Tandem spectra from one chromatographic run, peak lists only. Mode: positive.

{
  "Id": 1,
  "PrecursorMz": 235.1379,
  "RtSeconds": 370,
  "MZ": [95.0770,95.0832,95.0894,95.0956,102.1265,107.0034,107.0559,107.1019,108.0967,123.0974,125.0641,133.0281,151.0641,159.0671,161.0679,188.1019,204.0709,205.0792],
  "rel_int": [17.0,36.1,32.6,16.3,54.4,34.0,21.1,29.2,34.7,51.7,25.9,21.8,38.1,37.4,43.5,27.2,34.7,100.0]
}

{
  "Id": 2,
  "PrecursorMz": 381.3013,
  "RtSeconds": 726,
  "MZ": [95.0646,95.0708,95.0770,95.0832,95.0894,95.0956,102.1264,125.1351,137.0947,169.1049,214.0146,237.1577,257.2237,342.9955],
  "rel_int": [21.4,62.9,74.2,47.2,19.1,12.4,100.0,69.7,49.4,43.8,76.4,43.8,52.8,6.7]
}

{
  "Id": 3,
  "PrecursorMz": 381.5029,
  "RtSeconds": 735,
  "MZ": [95.0770,95.0832,95.0894,95.0956,95.1018,97.1065,97.1128,97.1190,97.1253,97.1315,103.0141,109.1027,123.1115,216.9887,217.1103],
  "rel_int": [48.0,100.0,96.1,44.2,22.1,23.4,54.5,58.4,39.0,19.5,48.0,74.0,72.7,13.0,14.3]
}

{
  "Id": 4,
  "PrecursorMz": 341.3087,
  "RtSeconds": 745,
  "MZ": [95.0770,97.0940,97.1003,97.1065,97.1128,97.1190,97.1253,99.1069,99.1132,99.1195,99.1259,99.1322,99.1385,103.0656,103.0721,103.0785,103.0850,109.0827,109.0894,109.0960,109.1027,109.1093,109.1159,109.1226,137.1096,137.1171,137.1245,137.1319],
  "rel_int": [16.2,36.3,56.2,47.5,36.3,36.3,22.5,46.2,100.0,96.2,46.2,23.8,13.7,42.5,63.8,48.8,17.5,13.7,45.0,81.2,91.3,70.0,38.7,13.7,30.0,47.5,37.5,12.5]
}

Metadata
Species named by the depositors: Fungi
Acquired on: micrOTOF
Preparation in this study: Crude extracts of fungal pure cultures analysed by UPLC-HR-ESI-MS/MS on a micrOTOF instrument.
Method: UPLC-HR-ESI-MS/MS micrOTOF
Setting: root endosphere of plants, Europe
Material: crude extract of pure culture
Project: Metabolomics-based chemotaxonomy of root endophytic fungi - UPLC-HR-ESI-MS/MS dataset
